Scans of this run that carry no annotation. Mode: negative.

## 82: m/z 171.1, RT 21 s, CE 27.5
59.2 2
81.0 2
85.1 3
97.0 3
108.8 3
111.2 4
124.2 2
125.0 6
126.3 20
127.1 37
128.2 6
139.3 2
141.0 5
142.0 3
152.4 4
153.1 14
154.0 3
171.0 100

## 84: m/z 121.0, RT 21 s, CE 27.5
76.9 2
93.0 2
101.0 1
120.9 100

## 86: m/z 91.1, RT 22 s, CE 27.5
59.0 4
70.8 5
89.0 3
91.0 100

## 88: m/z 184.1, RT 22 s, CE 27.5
56.9 12
89.0 28
91.0 7
93.0 6
101.0 19
109.1 66
120.1 5
121.1 11
125.0 10
139.0 100
139.9 10
141.2 28
150.3 6
155.0 22
157.0 4
165.0 72
166.8 23

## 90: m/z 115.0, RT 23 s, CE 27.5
70.9 1
87.1 1
96.9 1
115.0 100

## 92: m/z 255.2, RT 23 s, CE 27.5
111.0 6
157.0 7
197.0 16
210.9 21
212.1 5
231.8 10
236.1 18
237.0 100
238.1 9
255.2 46

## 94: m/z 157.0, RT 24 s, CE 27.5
87.0 1
94.9 1
96.8 1
109.1 1
112.3 2
113.1 10
116.9 1
126.1 1
127.4 1
129.0 2
138.4 1
139.0 5
157.1 100

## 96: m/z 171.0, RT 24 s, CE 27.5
71.0 4
86.8 2
109.5 2
123.1 3
125.2 4
126.0 10
127.0 49
143.5 3
151.9 4
153.1 21
171.2 100

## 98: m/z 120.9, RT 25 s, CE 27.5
77.1 4
93.0 1
99.1 1
121.0 100

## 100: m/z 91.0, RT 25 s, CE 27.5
58.9 5
70.9 6
89.0 3
90.9 100

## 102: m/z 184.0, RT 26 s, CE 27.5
57.1 8
68.9 6
73.1 9
89.0 41
93.1 19
101.1 11
102.0 5
109.1 40
113.0 21
121.1 19
121.9 14
125.0 8
127.0 4
137.2 12
139.0 100
141.1 12
155.1 13
156.1 5
165.0 64
166.0 26
184.2 5

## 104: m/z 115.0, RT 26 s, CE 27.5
70.9 1
96.9 1
115.0 100

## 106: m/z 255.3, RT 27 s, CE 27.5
112.9 9
155.4 6
211.1 18
225.2 7
236.3 27
237.0 100
237.8 12
246.2 15
247.0 4
255.4 29

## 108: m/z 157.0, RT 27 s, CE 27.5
70.9 1
100.8 1
111.0 5
112.0 2
113.0 11
127.1 1
138.5 2
139.1 4
157.1 100

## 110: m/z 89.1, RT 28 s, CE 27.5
58.9 1
89.0 100

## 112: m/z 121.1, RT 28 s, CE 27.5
76.9 6
93.1 1
120.9 100

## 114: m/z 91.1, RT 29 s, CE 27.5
59.0 6
70.9 7
88.9 3
91.0 100

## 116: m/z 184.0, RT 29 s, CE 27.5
69.0 5
89.0 46
92.9 11
108.8 20
110.9 5
113.0 8
120.8 13
123.0 5
125.2 4
139.1 100
140.2 17
141.1 9
155.1 15
165.0 43
166.0 9

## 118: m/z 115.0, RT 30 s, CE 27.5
71.1 1
87.1 1
96.9 2
114.9 100

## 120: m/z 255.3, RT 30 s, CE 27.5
110.7 5
137.0 6
211.0 17
226.1 6
232.9 5
235.9 4
236.9 100
238.1 13
246.8 15
255.3 36

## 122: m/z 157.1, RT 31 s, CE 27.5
111.1 2
111.9 1
112.9 7
127.0 1
129.7 1
138.1 1
139.1 7
157.0 100

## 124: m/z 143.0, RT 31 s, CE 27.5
87.0 1
97.1 1
99.0 5
102.0 1
102.9 2
114.8 1
124.3 2
125.1 4
143.0 100

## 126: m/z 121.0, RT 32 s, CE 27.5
77.0 2
121.0 100

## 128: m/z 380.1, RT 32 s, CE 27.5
158.8 15
282.0 100
283.0 14
362.1 15
370.2 7

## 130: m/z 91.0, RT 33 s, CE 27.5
59.0 8
71.0 4
89.0 5
90.9 100

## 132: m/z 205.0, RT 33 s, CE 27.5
124.9 100
161.0 8
186.9 67

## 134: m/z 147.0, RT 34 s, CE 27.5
129.1 100
146.9 6

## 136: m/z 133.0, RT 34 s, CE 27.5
114.9 53
132.9 100

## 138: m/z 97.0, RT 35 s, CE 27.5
79.0 1
97.0 100

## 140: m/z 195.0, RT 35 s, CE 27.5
97.0 4
177.0 100

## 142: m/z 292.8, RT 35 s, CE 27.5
194.9 100

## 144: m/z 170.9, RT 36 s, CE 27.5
78.9 100
171.1 5

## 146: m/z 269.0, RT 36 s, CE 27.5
170.9 100

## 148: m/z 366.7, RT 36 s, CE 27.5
268.9 100

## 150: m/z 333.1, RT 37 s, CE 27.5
152.9 100
240.9 58

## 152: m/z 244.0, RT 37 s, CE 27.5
96.9 26
145.9 100
181.3 8
182.0 17
199.5 19

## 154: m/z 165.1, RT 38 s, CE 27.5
75.0 7
128.9 38
146.9 100
164.9 9

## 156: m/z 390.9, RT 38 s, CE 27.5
195.0 100
333.0 33

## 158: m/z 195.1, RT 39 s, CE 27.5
128.9 100
158.9 14
177.0 33

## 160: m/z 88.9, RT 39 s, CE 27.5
88.2 13
89.1 100

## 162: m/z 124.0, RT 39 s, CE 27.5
123.9 100

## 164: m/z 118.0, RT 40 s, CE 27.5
73.0 1
74.0 9
117.9 100

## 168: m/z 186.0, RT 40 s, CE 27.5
89.1 8
91.0 18
91.9 22
93.0 24
94.1 7
104.0 5
110.9 7
115.3 5
116.1 16
117.0 12
118.0 12
122.0 12
123.0 18
124.0 55
125.1 9
134.9 12
136.0 11
141.0 6
146.0 12
147.0 41
148.0 51
148.9 13
154.0 6
155.0 8
156.1 6
166.0 35
167.0 100
168.1 54

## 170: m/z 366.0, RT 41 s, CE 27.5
161.0 5
179.0 100
185.1 24
186.1 32
245.9 6
276.0 9
306.2 5
321.0 6
348.2 4

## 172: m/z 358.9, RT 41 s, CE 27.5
155.1 5
171.1 26
175.0 9
179.2 13
192.1 6
197.1 6
211.2 6
212.1 7
219.1 10
221.0 24
236.6 11
239.0 25
242.1 36
243.2 11
245.2 5
269.1 6
271.2 8
272.8 53
273.9 100
275.0 31
285.0 8
287.0 6
288.9 13
297.0 6
303.1 7
314.1 15
314.9 11
341.1 8

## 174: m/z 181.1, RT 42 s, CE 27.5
58.9 7
71.0 9
73.0 6
85.1 5
88.9 48
96.9 4
101.0 55
102.9 4
112.9 20
115.0 14
119.0 54
130.9 26
142.9 17
144.0 13
148.9 17
161.0 16
162.0 31
163.1 100

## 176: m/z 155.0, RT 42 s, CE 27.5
109.0 60
135.9 3
136.9 16
155.0 100

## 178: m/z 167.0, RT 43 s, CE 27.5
123.9 34
166.9 100

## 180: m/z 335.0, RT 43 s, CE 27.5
167.1 100

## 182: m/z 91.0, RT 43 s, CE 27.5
59.1 2
71.0 3
89.0 4
91.1 100

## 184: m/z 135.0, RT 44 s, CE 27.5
91.0 100
135.0 9

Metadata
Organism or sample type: Rattus norvegicus
MS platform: Thermo Q Exactive Orbitrap
Material: brain tissue
Method: negative mode, reversed phase C18-PFP
Sample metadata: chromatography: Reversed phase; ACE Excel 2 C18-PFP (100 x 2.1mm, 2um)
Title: Cocaine administration and withdrawal
